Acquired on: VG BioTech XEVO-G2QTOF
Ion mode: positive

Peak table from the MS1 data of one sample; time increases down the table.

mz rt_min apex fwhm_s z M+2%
195.140 4.32 1.3e2 4 - -
130.966 4.35 4.5e2 22 - -
154.990 4.35 3.0e2 3 - -
610.311 4.35 2.2e2 3 - -
186.951 4.35 1.6e2 3 - -
137.095 4.37 4.0e2 5 - -
416.263 4.37 3.0e2 3 - -
192.151 4.37 1.9e2 3 - -
963.267 4.37 1.5e2 3 - -
173.134 4.37 1.3e2 2 - -
585.236 4.37 4.1e2 4 - -
254.157 4.37 2.5e2 3 - -
611.169 4.37 1.4e2 3 - -
585.255 4.37 1.3e2 2 1 -
487.271 4.38 1.9e2 3 - -
317.149 4.38 1.7e2 3 - -
626.291 4.39 2.7e2 2 - -
627.312 4.39 1.3e2 4 - -
107.085 4.40 1.6e2 3 - -
292.152 4.40 1.5e2 3 - -
626.309 4.40 1.7e2 1 - -
867.312 4.40 1.5e2 3 - -
416.254 4.41 1.4e2 2 - -
274.146 4.41 1.6e2 1 - -
125.096 4.41 1.5e2 2 - -
585.227 4.41 1.3e2 2 - -
435.661 4.41 2.7e2 1 - -
141.091 4.42 3.2e2 7 - -
90.504 4.42 2.0e2 1 - -
449.118 4.42 1.8e2 1 - -
147.929 4.42 1.7e2 2 - -
186.959 4.42 3.5e2 1 - -
596.171 4.42 2.2e2 1 - -
178.086 4.43 1.8e2 3 - -
102.012 4.43 1.7e2 2 - -
184.984 4.43 1.7e2 7 - -
199.988 4.43 1.4e2 2 - -
595.165 4.43 3.0e2 1 - -
375.240 4.43 2.8e2 2 - -
143.040 4.43 2.3e2 4 - -
469.140 4.43 1.8e2 1 - -
141.957 4.43 1.5e2 2 - -
410.159 4.43 1.4e2 1 - -
128.950 4.43 3.9e2 2 - -
169.980 4.43 2.7e2 2 - -
435.162 4.43 2.6e2 2 - -
149.930 4.43 1.9e2 1 - -
190.955 4.43 1.7e2 1 - -
89.506 4.43 1.5e2 1 - -
608.286 4.43 1.3e2 3 - -
796.366 4.43 2.4e2 1 1 -
549.225 4.43 1.7e2 2 - -
110.017 4.44 3.5e2 1 - -
210.160 4.44 2.5e2 1 - -
202.949 4.44 2.1e2 1 - -
169.083 4.44 1.3e2 3 - -
130.009 4.44 4.0e2 1 - -
269.136 4.44 1.7e2 2 - -
416.261 4.44 1.6e2 1 - -
171.994 4.45 3.0e2 1 - -
213.187 4.45 2.4e2 2 - -
210.156 4.45 2.0e2 1 - -
933.283 4.45 1.9e2 3 - -
171.991 4.45 1.8e2 7 - -
287.064 4.45 1.4e2 2 - -
251.125 4.45 3.4e2 2 - -
182.985 4.45 2.0e2 4 - -
181.125 4.45 1.9e2 3 - -
606.271 4.45 1.8e2 2 - -
933.247 4.45 1.6e2 3 - -
251.121 4.46 2.7e2 2 - -
592.271 4.46 1.8e2 1 - -
567.214 4.46 1.7e2 2 - -
202.950 4.46 3.0e2 1 - -
426.151 4.46 2.5e2 2 - -
851.295 4.46 1.8e2 7 - -
141.957 4.46 1.4e2 2 - -
130.966 4.47 3.9e2 5 - -
933.273 4.47 2.6e2 2 - -
469.145 4.47 2.6e2 2 - -
595.164 4.47 2.2e2 1 - -
398.160 4.47 1.4e2 2 - -
181.121 4.47 1.6e2 12 - -
186.962 4.47 1.4e2 2 - -
182.981 4.47 1.7e2 1 - -
149.048 4.47 1.5e2 1 - -
852.288 4.47 1.4e2 2 - -
128.955 4.47 1.4e2 2 - -
202.955 4.47 1.4e2 1 - -
192.146 4.48 2.2e2 4 - -
112.020 4.48 2.2e2 1 - -
157.997 4.48 1.8e2 3 - -
173.130 4.48 1.8e2 3 - -
89.506 4.48 1.4e2 6 - -
199.985 4.48 1.3e2 6 - -
149.043 4.49 2.6e2 2 - -
137.095 4.49 3.5e2 4 - -
148.062 4.49 1.8e2 3 - -
167.106 4.49 1.7e2 1 - -
594.323 4.52 2.6e2 4 - -
577.288 4.52 2.5e2 4 - -
418.281 4.53 2.4e2 4 - -
412.188 4.53 1.7e2 3 - -
188.956 4.53 1.3e2 5 - -
469.146 4.54 3.4e2 4 - -
594.305 4.54 2.5e2 4 - -
593.293 4.54 2.2e2 7 - -
551.227 4.55 2.8e2 4 - -
109.103 4.55 2.6e2 3 - -
195.137 4.55 1.7e2 9 - -
109.099 4.55 2.5e2 4 - -
205.122 4.55 2.1e2 3 - -
163.109 4.55 1.6e2 3 - -
574.282 4.56 3.1e2 3 - -
405.125 4.57 3.1e2 4 - -
739.330 4.57 2.0e2 5 - -
287.059 4.57 1.7e2 5 - -
624.269 4.58 3.2e2 2 - -
606.261 4.58 1.6e2 5 - -
207.069 4.58 1.3e2 5 - -
111.984 4.58 1.3e2 4 - -
233.116 4.58 4.1e2 6 - -
583.222 4.58 3.7e2 3 - -
130.968 4.58 2.8e2 1 - -
153.127 4.58 2.4e2 5 - -
163.039 4.58 2.2e2 12 - -
171.139 4.58 2.2e2 6 - -
141.958 4.58 1.7e2 3 - -
592.303 4.58 3.9e2 2 - -
567.231 4.58 2.1e2 3 - -
606.282 4.58 1.8e2 4 1 -
287.054 4.58 1.3e2 2 - -
584.214 4.58 2.0e2 3 - -
550.211 4.58 1.4e2 2 - -
167.071 4.59 1.9e2 2 - -
625.275 4.59 1.7e2 2 1 -
154.989 4.59 1.5e2 6 - -
549.209 4.60 3.5e2 4 - -
625.294 4.60 2.0e2 4 - -
125.095 4.62 2.4e2 4 - -
404.190 4.62 3.4e2 2 - -
547.206 4.62 1.7e2 4 - -
190.956 4.62 1.4e2 3 - -
149.930 4.62 1.4e2 7 - -
286.637 4.63 4.1e2 3 - -
505.200 4.64 4.0e2 3 - -
169.084 4.64 3.5e2 6 - -
130.006 4.64 3.0e2 4 - -
572.266 4.64 1.7e2 4 - -
169.973 4.64 1.4e2 6 - -
236.144 4.64 2.1e2 6 - -
484.271 4.64 1.9e2 4 - -
576.297 4.67 2.0e2 3 - -
119.090 4.67 1.6e2 3 - -
113.963 4.67 1.6e2 8 - -
130.047 4.67 1.5e2 3 - -
594.304 4.67 2.1e2 4 - -
594.318 4.67 1.8e2 2 - -
167.107 4.67 1.5e2 4 - -
648.212 4.67 1.3e2 4 - -
441.301 4.68 1.4e2 1 - -
175.149 4.68 3.3e2 3 - -
147.932 4.68 1.5e2 4 - -
435.155 4.69 4.5e2 1 - -
191.145 4.69 1.9e2 4 - -
169.979 4.69 3.6e2 4 - -
592.301 4.69 3.0e2 2 - -
171.992 4.69 1.5e2 3 - -
648.227 4.69 1.4e2 4 - -
209.154 4.69 2.3e2 4 - -
169.085 4.69 3.7e2 1 - -
102.011 4.69 2.0e2 2 - -
90.505 4.70 1.8e2 3 - -
163.038 4.70 1.7e2 1 - -
435.664 4.70 1.4e2 1 - -
253.140 4.70 2.1e2 2 - -
567.221 4.70 1.6e2 1 - -
552.222 4.70 1.4e2 1 - -
533.228 4.70 4.0e2 2 - -
110.020 4.70 4.0e2 2 - -
592.277 4.70 1.9e2 2 - -
197.157 4.70 1.7e2 1 - -
253.152 4.70 1.4e2 1 - -
737.330 4.71 4.0e2 4 - -
590.269 4.71 2.3e2 1 - -
426.151 4.71 1.5e2 2 - -
533.215 4.71 3.8e2 2 - -
175.144 4.71 1.7e2 2 - -
552.240 4.71 2.9e2 2 - -
365.141 4.71 2.7e2 1 - -
408.255 4.71 2.6e2 1 - -
435.262 4.71 1.9e2 2 - -
239.168 4.71 1.8e2 2 - -
569.245 4.71 1.7e2 3 - -
471.271 4.71 1.4e2 1 - -
171.147 4.71 1.3e2 1 - -
143.069 4.72 1.6e2 3 - -
130.051 4.72 1.6e2 2 - -
147.115 4.72 1.3e2 1 - -
182.981 4.72 1.3e2 2 - -
